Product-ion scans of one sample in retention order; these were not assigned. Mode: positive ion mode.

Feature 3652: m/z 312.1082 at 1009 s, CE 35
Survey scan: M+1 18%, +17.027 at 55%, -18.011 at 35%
114.087:93 / 177.112:45 / 179.050:41 / 204.040:148 / 206.066:131 / 210.195:36 / 211.174:51 / 227.058:42 / 238.041:35 / 246.057:506 / 247.033:75 / 248.051:241 / 249.041:48 / 266.067:103 / 269.985:287 / 284.072:999 / 294.233:161 / 296.100:97

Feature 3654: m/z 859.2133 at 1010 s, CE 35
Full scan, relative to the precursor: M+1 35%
287.137:445 / 329.139:38 / 431.295:31 / 449.175:375 / 535.112:142 / 696.949:999

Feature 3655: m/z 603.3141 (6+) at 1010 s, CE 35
359.998:53 / 479.587:72 / 532.076:63 / 567.956:57 / 581.405:227 / 584.793:50 / 585.728:96 / 588.688:106 / 590.039:154 / 638.799:59 / 652.266:156 / 657.385:67 / 671.625:208 / 675.212:999 / 686.347:57 / 697.637:57 / 796.742:77 / 851.103:114

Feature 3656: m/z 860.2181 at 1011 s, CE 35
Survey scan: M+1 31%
287.157:683 / 288.092:175 / 330.217:56 / 414.402:47 / 449.108:417 / 450.178:355 / 474.165:59 / 487.277:40 / 516.544:36 / 535.113:78 / 535.989:124 / 696.937:999 / 697.980:999 / 729.017:40 / 832.662:61 / 837.523:37 / 841.529:44 / 842.539:85

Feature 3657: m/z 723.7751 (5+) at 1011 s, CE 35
675.257:145 / 697.321:362 / 700.879:228 / 702.682:300 / 706.208:466 / 792.471:103 / 796.760:206 / 797.504:137 / 807.378:311 / 814.812:387 / 816.981:105 / 821.396:148 / 825.213:92 / 839.173:164 / 843.575:999 / 853.360:153 / 857.471:120 / 882.812:127

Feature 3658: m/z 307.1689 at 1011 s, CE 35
215.155:320 / 243.193:999 / 262.137:75 / 265.888:381

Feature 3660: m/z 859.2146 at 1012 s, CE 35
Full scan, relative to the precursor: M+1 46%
287.136:524 / 329.110:62 / 449.018:438 / 534.896:240 / 611.097:37 / 696.989:999

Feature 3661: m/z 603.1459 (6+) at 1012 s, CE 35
359.946:43 / 567.850:72 / 581.293:171 / 588.039:103 / 588.959:43 / 590.013:94 / 638.046:46 / 638.955:44 / 652.287:149 / 657.576:62 / 671.569:142 / 675.211:999 / 677.517:60 / 697.452:43 / 703.040:80 / 797.079:123 / 850.895:43 / 851.615:58

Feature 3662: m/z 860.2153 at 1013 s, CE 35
287.146:388 / 288.176:254 / 448.938:239 / 450.140:171 / 454.149:32 / 517.174:65 / 535.086:162 / 536.219:118 / 684.096:31 / 697.053:326 / 698.073:999 / 725.747:34 / 753.617:63 / 759.942:30 / 779.017:30 / 838.116:42 / 841.554:85

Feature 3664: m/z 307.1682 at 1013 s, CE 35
215.197:327 / 243.142:999 / 262.172:73 / 265.959:251

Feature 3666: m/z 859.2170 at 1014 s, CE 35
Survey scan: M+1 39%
287.134:543 / 329.131:83 / 449.024:307 / 475.955:34 / 517.276:34 / 534.966:138 / 696.984:999 / 725.184:32 / 808.671:45 / 825.518:31 / 840.487:53 / 841.346:47

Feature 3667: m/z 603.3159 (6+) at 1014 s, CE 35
567.817:43 / 581.373:173 / 583.512:47 / 584.486:58 / 585.533:45 / 588.024:141 / 588.957:46 / 590.103:88 / 637.875:80 / 652.179:174 / 657.267:77 / 671.627:131 / 675.162:999 / 697.682:46 / 702.584:63 / 746.027:42 / 797.352:59 / 851.247:67

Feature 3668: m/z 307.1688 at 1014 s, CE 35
215.135:342 / 243.209:999 / 262.203:70 / 265.977:204

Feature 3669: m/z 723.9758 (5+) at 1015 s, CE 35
674.969:228 / 683.024:163 / 696.931:179 / 697.613:287 / 700.627:253 / 702.457:249 / 703.088:251 / 706.221:605 / 777.482:161 / 796.861:283 / 806.872:238 / 807.607:298 / 814.809:458 / 821.332:215 / 843.360:332 / 843.991:999 / 857.477:251 / 882.406:222

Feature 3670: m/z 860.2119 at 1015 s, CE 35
257.977:69 / 287.134:282 / 288.334:418 / 358.199:72 / 432.030:97 / 449.023:189 / 450.246:82 / 574.679:85 / 575.839:67 / 629.620:96 / 632.258:69 / 676.035:76 / 697.139:223 / 698.000:999 / 739.267:130 / 782.485:230 / 841.655:87 / 843.455:67

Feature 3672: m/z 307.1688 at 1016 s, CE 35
215.224:392 / 243.178:999 / 262.222:92 / 265.857:236

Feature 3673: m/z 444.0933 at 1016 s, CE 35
219.178:170 / 251.110:61 / 315.005:207 / 348.146:645 / 380.015:999 / 426.117:39

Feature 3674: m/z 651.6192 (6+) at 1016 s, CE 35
630.979:138 / 632.179:230 / 633.835:177 / 635.201:345 / 638.314:999 / 639.932:103 / 640.788:87 / 641.423:780 / 642.727:108 / 738.997:98 / 742.337:118 / 749.148:125 / 752.332:226 / 755.570:216 / 756.285:93 / 758.158:225 / 759.117:106 / 761.750:303

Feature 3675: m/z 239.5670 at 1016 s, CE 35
133.122:165 / 151.170:186 / 161.188:125 / 166.172:160 / 166.978:89 / 177.211:93 / 181.047:136 / 193.140:292 / 195.792:169 / 197.218:73 / 198.055:134 / 199.103:141 / 202.046:79 / 203.930:224 / 211.197:118 / 221.191:999 / 222.079:407 / 222.953:616

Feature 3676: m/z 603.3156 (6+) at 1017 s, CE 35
479.568:55 / 567.863:57 / 581.382:201 / 585.697:66 / 587.940:62 / 588.647:99 / 589.754:64 / 590.466:64 / 637.796:55 / 652.048:207 / 660.991:43 / 671.487:202 / 675.131:999 / 682.820:43 / 697.456:51 / 706.194:46 / 796.954:45 / 851.165:81

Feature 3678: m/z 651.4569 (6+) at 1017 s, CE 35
630.999:148 / 632.213:314 / 633.276:92 / 634.012:139 / 635.191:373 / 636.657:124 / 638.284:999 / 640.956:342 / 641.574:719 / 738.770:106 / 742.988:140 / 745.362:143 / 748.751:122 / 752.153:297 / 755.302:139 / 755.966:319 / 758.238:217 / 761.782:232

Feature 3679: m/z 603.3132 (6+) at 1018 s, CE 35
360.034:50 / 557.562:51 / 567.866:129 / 581.109:107 / 585.570:90 / 587.988:84 / 588.759:106 / 589.957:86 / 632.957:60 / 637.841:105 / 652.163:258 / 657.183:67 / 657.969:60 / 662.305:48 / 671.727:237 / 675.230:999 / 797.109:119 / 851.234:100

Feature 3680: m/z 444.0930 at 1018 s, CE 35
217.174:40 / 219.100:187 / 251.175:82 / 314.991:192 / 348.065:705 / 380.022:999 / 398.212:45 / 414.181:31 / 426.199:36

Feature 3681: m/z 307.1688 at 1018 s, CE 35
215.138:490 / 243.191:999 / 262.194:95 / 266.004:430

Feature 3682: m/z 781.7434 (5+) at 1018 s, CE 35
742.845:88 / 748.298:68 / 751.925:97 / 752.687:71 / 755.637:97 / 756.325:103 / 757.061:80 / 759.006:60 / 760.405:146 / 761.657:212 / 762.488:137 / 764.415:90 / 765.480:452 / 766.088:361 / 768.274:59 / 769.233:999 / 770.022:253 / 944.541:92

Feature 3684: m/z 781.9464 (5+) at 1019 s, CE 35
739.039:96 / 746.790:107 / 752.157:194 / 753.015:74 / 755.886:112 / 756.968:141 / 760.365:298 / 761.371:101 / 762.148:215 / 762.903:74 / 764.208:140 / 765.766:999 / 767.816:100 / 768.767:156 / 769.468:988 / 770.210:220 / 932.665:73 / 944.448:88

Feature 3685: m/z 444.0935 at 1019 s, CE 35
219.116:213 / 250.940:64 / 314.967:210 / 348.109:754 / 380.048:999 / 398.233:36 / 426.094:45

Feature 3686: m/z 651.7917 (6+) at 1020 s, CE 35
626.615:119 / 632.194:308 / 635.315:418 / 637.514:130 / 638.222:979 / 640.052:139 / 640.976:270 / 641.577:999 / 738.897:154 / 741.845:128 / 742.878:155 / 746.823:155 / 748.811:119 / 752.066:156 / 755.631:364 / 756.319:130 / 758.214:358 / 761.974:253

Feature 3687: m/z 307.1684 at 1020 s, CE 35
215.151:547 / 243.131:999 / 261.092:34 / 262.143:108 / 265.961:732 / 289.098:44

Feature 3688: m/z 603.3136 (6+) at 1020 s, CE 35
557.483:55 / 567.650:65 / 581.490:117 / 583.844:59 / 585.588:68 / 588.545:108 / 589.639:70 / 590.483:136 / 638.071:110 / 652.175:160 / 653.952:63 / 657.743:73 / 671.641:135 / 675.228:999 / 676.000:103 / 683.089:60 / 697.491:68 / 851.125:90

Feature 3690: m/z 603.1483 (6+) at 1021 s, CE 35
479.541:49 / 581.230:149 / 583.773:71 / 585.036:50 / 585.781:72 / 587.644:61 / 588.736:123 / 590.140:116 / 638.019:92 / 638.925:67 / 652.288:238 / 657.033:105 / 671.710:197 / 675.120:999 / 697.830:64 / 699.218:52 / 797.030:75 / 851.155:121

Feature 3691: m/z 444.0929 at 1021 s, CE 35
219.146:190 / 251.132:75 / 314.993:181 / 348.082:727 / 380.056:999 / 398.116:40 / 426.190:38

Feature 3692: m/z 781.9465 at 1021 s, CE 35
738.939:70 / 750.405:61 / 752.022:207 / 752.879:71 / 755.647:78 / 756.648:249 / 757.564:62 / 758.577:68 / 759.953:212 / 760.799:177 / 762.080:395 / 764.344:118 / 765.592:822 / 766.261:287 / 767.659:94 / 768.962:309 / 769.722:999 / 771.446:83

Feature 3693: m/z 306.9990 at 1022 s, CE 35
215.164:419 / 243.153:748 / 261.130:48 / 262.110:93 / 265.954:999

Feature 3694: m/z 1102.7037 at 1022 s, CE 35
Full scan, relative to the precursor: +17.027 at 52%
485.298:202 / 486.268:251 / 487.173:54 / 504.248:82 / 505.250:72 / 514.230:88 / 607.185:77 / 608.380:80 / 647.330:159 / 648.343:333 / 665.320:810 / 666.380:999 / 891.357:67 / 892.374:89 / 893.380:112 / 971.153:58 / 1044.376:266 / 1084.609:505

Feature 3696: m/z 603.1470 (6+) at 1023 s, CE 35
479.493:50 / 567.616:56 / 581.273:180 / 585.522:49 / 588.353:55 / 590.071:146 / 637.925:43 / 638.893:50 / 652.030:175 / 653.954:95 / 657.359:96 / 671.587:166 / 675.172:999 / 677.580:43 / 697.118:54 / 797.242:86 / 806.771:55 / 851.597:68

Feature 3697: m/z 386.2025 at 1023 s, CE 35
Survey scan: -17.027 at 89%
163.089:41 / 236.849:77 / 258.944:44 / 295.003:174 / 337.995:112 / 339.048:95 / 349.949:609 / 352.154:65 / 352.980:611 / 354.900:420 / 355.835:43 / 367.253:82 / 367.909:453 / 370.807:999 / 372.721:34

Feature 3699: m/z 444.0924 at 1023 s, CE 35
219.134:193 / 251.044:77 / 315.017:197 / 348.105:693 / 369.055:32 / 380.068:999 / 405.666:31 / 414.067:34 / 425.428:48 / 426.210:70

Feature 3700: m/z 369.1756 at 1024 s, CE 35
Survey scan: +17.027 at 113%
167.993:149 / 182.173:204 / 207.047:133 / 279.098:136 / 280.062:162 / 307.146:85 / 323.072:326 / 325.128:187 / 327.098:402 / 327.991:191 / 333.298:137 / 336.872:121 / 341.221:104 / 351.040:999 / 352.407:248 / 353.116:414 / 359.243:109 / 360.390:270

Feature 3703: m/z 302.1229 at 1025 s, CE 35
112.129:96 / 140.086:999 / 182.091:440 / 206.162:169 / 236.007:37 / 248.093:139 / 260.796:367 / 266.071:71 / 284.039:215

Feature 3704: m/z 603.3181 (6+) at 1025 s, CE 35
360.014:59 / 479.529:51 / 567.642:55 / 581.230:138 / 584.069:56 / 585.571:99 / 588.830:68 / 590.261:143 / 637.939:76 / 638.815:43 / 652.247:183 / 654.017:40 / 657.881:45 / 671.678:135 / 675.087:999 / 697.343:64 / 797.097:149 / 851.391:58

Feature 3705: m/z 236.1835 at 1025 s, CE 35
86.101:999 / 87.097:580 / 166.122:225

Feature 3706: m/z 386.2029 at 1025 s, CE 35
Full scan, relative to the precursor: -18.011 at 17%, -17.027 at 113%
237.135:45 / 259.106:55 / 294.982:170 / 337.947:100 / 339.020:127 / 349.948:621 / 352.126:45 / 353.089:714 / 354.926:454 / 355.812:48 / 356.865:30 / 367.721:545 / 368.753:55 / 370.889:999 / 371.908:34 / 372.742:37

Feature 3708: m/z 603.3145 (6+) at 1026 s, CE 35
479.683:56 / 568.191:73 / 581.299:162 / 583.544:60 / 584.240:57 / 585.439:60 / 588.036:51 / 588.923:61 / 590.032:82 / 637.685:57 / 638.829:61 / 652.203:116 / 657.244:89 / 671.464:72 / 674.474:81 / 675.261:999 / 797.040:71 / 851.293:118

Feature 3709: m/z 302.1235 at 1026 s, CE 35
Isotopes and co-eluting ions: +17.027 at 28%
112.129:91 / 140.088:999 / 182.043:401 / 206.056:160 / 236.018:36 / 248.129:135 / 260.754:349 / 266.066:74 / 278.727:73 / 284.079:231

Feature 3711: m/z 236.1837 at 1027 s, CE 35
148.089:34 / 151.084:142 / 166.055:999 / 180.129:55 / 190.049:41 / 192.079:128 / 218.263:59 / 221.248:39

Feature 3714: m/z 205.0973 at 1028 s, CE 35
188.054:999

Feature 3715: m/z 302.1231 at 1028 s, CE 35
112.083:90 / 140.090:999 / 182.125:439 / 206.083:151 / 248.064:138 / 260.822:397 / 266.124:73 / 284.126:224

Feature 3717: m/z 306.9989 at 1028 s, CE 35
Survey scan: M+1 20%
130.169:105 / 215.175:169 / 218.219:51 / 243.062:361 / 244.122:41 / 247.031:33 / 260.075:59 / 261.005:107 / 262.171:96 / 263.094:62 / 265.965:999 / 269.746:40 / 275.704:81 / 278.964:84 / 288.326:160 / 289.128:223 / 292.342:64 / 297.930:82

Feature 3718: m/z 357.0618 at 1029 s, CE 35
325.113:97 / 339.016:999 / 341.085:129

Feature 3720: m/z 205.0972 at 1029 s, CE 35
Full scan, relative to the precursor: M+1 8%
188.052:999

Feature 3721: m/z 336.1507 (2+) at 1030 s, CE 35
292.650:111 / 322.325:999 / 327.516:388 / 328.209:32 / 584.253:37 / 612.204:43

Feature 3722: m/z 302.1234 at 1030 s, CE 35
112.119:87 / 140.158:999 / 182.169:429 / 206.132:162 / 236.052:31 / 248.154:145 / 260.880:412 / 265.984:70 / 278.858:72 / 284.119:259

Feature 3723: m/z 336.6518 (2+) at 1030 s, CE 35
292.804:113 / 322.361:999 / 323.280:31 / 327.157:132 / 327.814:292 / 584.160:32 / 612.232:36

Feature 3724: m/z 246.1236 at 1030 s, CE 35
124.144:44 / 199.945:49 / 202.002:30 / 203.127:65 / 204.003:324 / 205.035:999 / 207.095:48 / 216.105:75 / 217.183:78 / 218.186:121 / 222.917:270 / 228.140:54 / 237.196:50 / 240.929:50

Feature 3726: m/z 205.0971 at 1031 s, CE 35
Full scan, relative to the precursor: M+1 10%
188.067:999

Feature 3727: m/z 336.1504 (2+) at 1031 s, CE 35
292.718:115 / 322.284:999 / 327.478:356 / 328.173:46 / 584.198:34 / 612.251:36

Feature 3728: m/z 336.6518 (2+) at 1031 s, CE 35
292.781:121 / 322.330:999 / 327.477:362 / 328.224:79 / 584.213:32 / 612.259:36

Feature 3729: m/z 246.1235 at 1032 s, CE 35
124.102:43 / 187.106:38 / 199.965:40 / 201.972:39 / 202.951:68 / 204.010:311 / 205.022:999 / 206.893:52 / 216.961:50 / 218.114:150 / 222.892:204 / 227.980:97 / 230.083:135 / 231.121:62 / 232.118:44 / 240.835:34

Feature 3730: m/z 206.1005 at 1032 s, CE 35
188.103:52 / 189.089:999

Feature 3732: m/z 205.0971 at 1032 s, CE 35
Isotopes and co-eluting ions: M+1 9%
188.089:999

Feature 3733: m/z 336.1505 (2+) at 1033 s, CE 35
292.825:141 / 322.280:999 / 327.517:398 / 328.174:40 / 584.145:39 / 612.219:38

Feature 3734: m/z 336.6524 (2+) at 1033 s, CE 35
292.831:128 / 322.398:999 / 327.529:370 / 328.259:75 / 584.235:34 / 612.323:35

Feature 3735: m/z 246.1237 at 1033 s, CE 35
145.119:37 / 190.125:48 / 200.197:36 / 202.256:38 / 203.040:49 / 204.095:195 / 204.968:999 / 206.035:31 / 207.009:63 / 215.883:32 / 217.151:31 / 218.085:115 / 223.047:234 / 225.139:66 / 227.847:101 / 230.185:35 / 231.135:47 / 240.773:38

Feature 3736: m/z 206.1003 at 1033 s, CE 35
188.111:58 / 189.056:999

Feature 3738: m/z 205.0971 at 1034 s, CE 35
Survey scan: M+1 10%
188.097:999

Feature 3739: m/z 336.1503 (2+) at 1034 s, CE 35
292.610:110 / 322.285:999 / 327.536:484 / 584.185:38 / 612.236:49

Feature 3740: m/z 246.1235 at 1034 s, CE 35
182.150:33 / 199.961:72 / 202.233:34 / 203.087:75 / 204.012:284 / 205.043:999 / 206.955:90 / 211.128:37 / 218.086:95 / 223.002:276 / 225.145:32 / 228.044:78 / 230.201:55 / 231.084:86 / 236.763:74

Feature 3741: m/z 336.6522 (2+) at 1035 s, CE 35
292.873:108 / 322.369:999 / 323.242:35 / 327.526:388 / 328.252:76 / 584.291:34 / 612.211:39

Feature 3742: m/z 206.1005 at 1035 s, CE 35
188.112:41 / 189.083:999

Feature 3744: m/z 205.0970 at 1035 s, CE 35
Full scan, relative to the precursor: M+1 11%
188.043:999

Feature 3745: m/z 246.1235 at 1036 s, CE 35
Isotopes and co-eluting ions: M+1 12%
190.099:32 / 200.133:45 / 202.932:48 / 203.961:217 / 205.042:999 / 206.974:78 / 218.219:112 / 223.004:141 / 224.990:35 / 228.066:89 / 231.040:31

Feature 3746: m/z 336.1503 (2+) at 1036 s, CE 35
292.608:99 / 322.290:999 / 327.540:370 / 328.237:38 / 584.276:37 / 612.188:48

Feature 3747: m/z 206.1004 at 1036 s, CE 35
188.241:60 / 189.083:999

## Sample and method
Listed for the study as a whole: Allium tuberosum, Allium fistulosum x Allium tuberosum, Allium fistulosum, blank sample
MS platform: LTQ-FT (Thermo Fisher Scientific)
This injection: cultivar: Kinumidori; tissue: leaf; organism: Allium tuberosum
Study: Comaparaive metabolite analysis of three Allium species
